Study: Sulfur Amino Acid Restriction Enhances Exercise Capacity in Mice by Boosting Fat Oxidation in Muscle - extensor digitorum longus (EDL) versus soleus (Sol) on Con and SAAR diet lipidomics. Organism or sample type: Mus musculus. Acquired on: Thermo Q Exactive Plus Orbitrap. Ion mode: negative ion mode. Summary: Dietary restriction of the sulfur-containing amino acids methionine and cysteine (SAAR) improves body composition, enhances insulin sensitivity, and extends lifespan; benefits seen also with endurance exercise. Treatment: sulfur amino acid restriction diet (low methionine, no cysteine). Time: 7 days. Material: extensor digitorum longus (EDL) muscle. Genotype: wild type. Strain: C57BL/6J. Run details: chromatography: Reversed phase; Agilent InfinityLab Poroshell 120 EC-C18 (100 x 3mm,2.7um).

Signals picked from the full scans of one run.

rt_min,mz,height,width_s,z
10.88,236.105,3.4e5,14,-
10.88,930.527,3.1e5,15,-
10.88,351.221,3.1e5,11,-
10.88,485.312,2.7e5,13,-
10.88,751.575,2.5e5,13,-
10.88,977.562,2.3e5,11,-
10.88,928.512,2.2e5,11,-
10.88,223.885,2.2e5,10,-
10.88,395.195,2.1e5,13,-
10.88,637.541,2.1e5,8,-
10.88,719.617,2.0e5,6,-
10.88,215.129,1.3e5,24,-
10.88,361.237,1.1e5,11,-
10.88,315.189,1.1e5,15,-
10.88,516.312,1.1e5,15,-
10.88,573.489,9.7e4,13,-
10.88,818.499,9.7e4,20,-
10.88,720.589,9.0e4,29,-
10.88,259.118,8.6e4,38,-
10.90,353.210,5.1e5,10,-
10.90,850.580,4.4e5,24,1
10.90,686.399,2.4e5,8,-
10.90,978.568,2.3e5,17,-
10.90,221.852,2.3e5,10,-
10.90,273.134,2.2e5,13,-
10.90,975.682,2.0e5,6,-
10.90,734.569,1.8e5,20,-
10.90,960.555,1.8e5,17,-
10.90,838.525,1.8e5,70,-
10.90,431.195,1.4e5,14,-
10.90,299.150,1.3e5,13,-
10.90,721.468,1.1e5,14,-
10.90,227.129,9.4e4,84,-
10.90,548.016,8.5e4,111,-
10.93,501.242,4.8e5,14,-
10.93,779.464,2.6e5,10,-
10.93,481.426,2.3e5,15,-
10.93,399.252,2.1e5,24,-
10.93,429.112,2.1e5,11,-
10.93,478.253,1.7e5,114,-
10.93,651.558,8.2e4,41,-
10.95,451.416,5.1e5,17,1
10.95,732.294,3.6e5,35,1
10.95,981.549,2.4e5,8,-
10.95,983.558,1.9e5,10,-
10.95,341.248,1.4e5,31,-
10.95,962.571,1.2e5,25,-
10.95,411.348,1.2e5,20,-
10.95,327.181,1.2e5,6,-
10.95,300.205,1.2e5,32,-
10.97,539.468,1.9e5,15,-
10.97,340.212,1.7e5,15,-
10.97,309.280,1.3e5,39,-
10.97,393.268,1.2e5,6,-
10.97,477.198,1.2e5,8,-
10.97,814.601,1.0e5,8,-
10.97,522.461,1.0e5,22,-
10.97,382.341,9.0e4,21,-
10.97,467.303,8.7e4,57,-
10.97,781.586,8.4e4,50,-
11.00,880.571,4.6e5,14,1
11.00,379.283,1.9e5,13,-
11.00,321.280,1.3e5,24,-
11.00,435.314,1.1e5,18,-
11.00,250.146,1.1e5,18,-
11.00,213.186,9.7e4,59,-
11.00,473.364,9.5e4,11,-
11.00,726.642,8.8e4,58,-
11.00,270.216,8.1e4,23,-
11.02,856.572,1.2e5,11,-
11.02,638.441,1.1e5,8,-
11.02,872.523,1.0e5,15,-
11.02,471.333,9.9e4,10,-
11.02,725.643,8.7e4,61,-
11.02,862.594,8.3e4,59,-
11.04,435.384,3.7e5,13,1
11.04,878.556,1.4e5,18,1
11.04,567.499,1.2e5,18,-
11.04,549.489,1.2e5,10,-
11.04,554.487,9.6e4,23,-
11.04,280.236,8.4e4,25,-
11.04,526.253,8.1e4,109,-
11.07,457.369,3.1e5,13,1
11.07,541.501,3.0e5,7,1
11.07,467.447,2.2e5,15,1
11.07,523.474,2.0e5,17,1
11.07,459.327,1.5e5,13,-
11.07,493.345,1.4e5,10,1
11.07,219.846,1.3e5,58,-
11.07,897.479,1.3e5,10,-
11.07,831.558,1.1e5,54,-
11.07,527.293,1.0e5,10,-
11.07,259.816,9.9e4,57,-
11.07,554.313,9.5e4,10,-
11.07,540.505,9.2e4,10,-
11.09,626.272,5.1e5,10,1
11.09,449.255,4.2e5,11,1
11.09,551.338,3.4e5,14,1
11.09,485.231,2.3e5,11,1
11.09,537.489,2.1e5,10,1
11.09,395.353,2.0e5,16,1
11.09,827.428,1.8e5,10,1
11.09,791.452,1.7e5,10,-
11.09,854.448,1.1e5,10,1
11.09,327.291,1.1e5,11,-
11.09,249.150,1.0e5,59,-
11.09,387.027,8.8e4,51,-
11.09,217.003,8.7e4,57,-
11.11,872.566,6.7e5,13,1
11.11,385.186,2.3e5,13,1
11.11,281.403,1.6e5,8,-
11.11,830.556,1.1e5,14,-
11.14,345.282,7.5e5,11,1
11.14,344.286,1.9e5,10,-
11.14,511.274,1.4e5,10,-
11.14,554.386,1.3e5,8,1
11.14,563.505,1.3e5,23,1
11.14,529.366,1.2e5,10,-
11.14,347.258,1.2e5,8,-
11.14,609.511,1.2e5,39,1
11.14,445.256,1.2e5,10,-
11.14,617.382,1.1e5,10,-
11.14,981.861,1.0e5,11,1
11.14,441.263,8.8e4,10,-
11.14,341.180,8.2e4,8,-
11.16,794.499,7.5e5,17,1
11.16,466.369,6.6e5,11,1
11.16,899.583,2.3e5,24,-
11.16,567.518,1.7e5,8,-
11.16,399.215,1.1e5,10,-
11.16,389.160,1.0e5,8,-
11.16,387.164,9.6e4,10,-
11.16,502.346,9.3e4,8,-
11.16,377.086,8.7e4,104,-
11.16,211.134,8.0e4,115,-
11.18,351.187,1.6e5,10,-
11.18,922.581,1.1e5,16,1
11.18,818.535,9.5e4,17,-
11.18,527.395,9.0e4,18,-
11.18,579.393,8.8e4,25,-
11.18,355.265,8.0e4,21,-
11.21,281.102,1.7e5,14,-
11.21,455.353,1.3e5,16,1
11.21,615.443,1.2e5,8,1
11.21,353.184,9.7e4,10,-
11.21,704.021,8.6e4,59,-
11.23,463.416,2.6e5,23,1
11.23,605.406,1.4e5,10,1
11.23,436.299,1.1e5,9,-
11.23,463.319,9.9e4,10,-
11.23,555.517,9.9e4,8,-
11.26,269.391,1.7e5,7,-
11.26,310.275,1.5e5,11,-
11.26,416.022,9.9e4,59,-
11.26,677.986,8.9e4,58,-
11.26,453.337,8.7e4,21,-
11.26,269.103,8.6e4,11,-
11.28,495.442,7.9e5,13,1
11.28,223.029,5.3e5,11,-
11.28,418.297,2.6e5,10,1
11.28,468.089,2.6e5,11,1
11.28,239.060,2.3e5,10,-
11.28,793.169,1.3e5,7,1
11.28,234.976,9.5e4,57,-
11.28,558.438,7.9e4,11,-
11.30,820.188,1.7e5,10,1
11.30,776.488,7.9e4,18,1
11.33,331.265,4.8e5,14,1
11.33,535.473,4.4e5,17,1
11.33,501.409,2.6e5,11,1
11.33,528.427,2.1e5,11,1
11.33,255.105,1.1e5,27,-
11.33,547.434,9.4e4,11,-
11.33,453.395,8.6e4,30,-
11.35,865.504,3.9e5,11,1
11.37,323.296,3.8e5,17,1
11.37,820.514,3.3e5,24,1
11.37,817.503,3.0e5,11,1
11.37,389.270,2.7e5,10,1
11.37,769.504,1.2e5,11,1
11.37,207.139,9.6e4,59,-
11.37,806.608,9.1e4,65,-
11.40,626.272,4.3e5,11,-
11.40,598.469,1.2e5,18,1
11.40,463.012,1.1e5,58,-
11.40,679.982,8.8e4,57,-
11.42,355.286,5.8e5,20,1
11.42,655.422,3.5e5,20,1
11.42,312.299,1.7e5,27,-
11.42,481.463,1.3e5,13,-
11.42,333.280,1.1e5,41,-
11.42,327.208,9.8e4,10,-
11.42,509.421,9.5e4,30,-
11.44,969.861,2.6e5,11,1
11.44,539.505,2.3e5,8,1
11.44,433.255,2.0e5,11,1
11.44,561.488,1.1e5,8,-
11.47,593.516,1.8e5,23,1
11.47,465.009,1.1e5,57,-
11.47,975.547,1.0e5,10,-
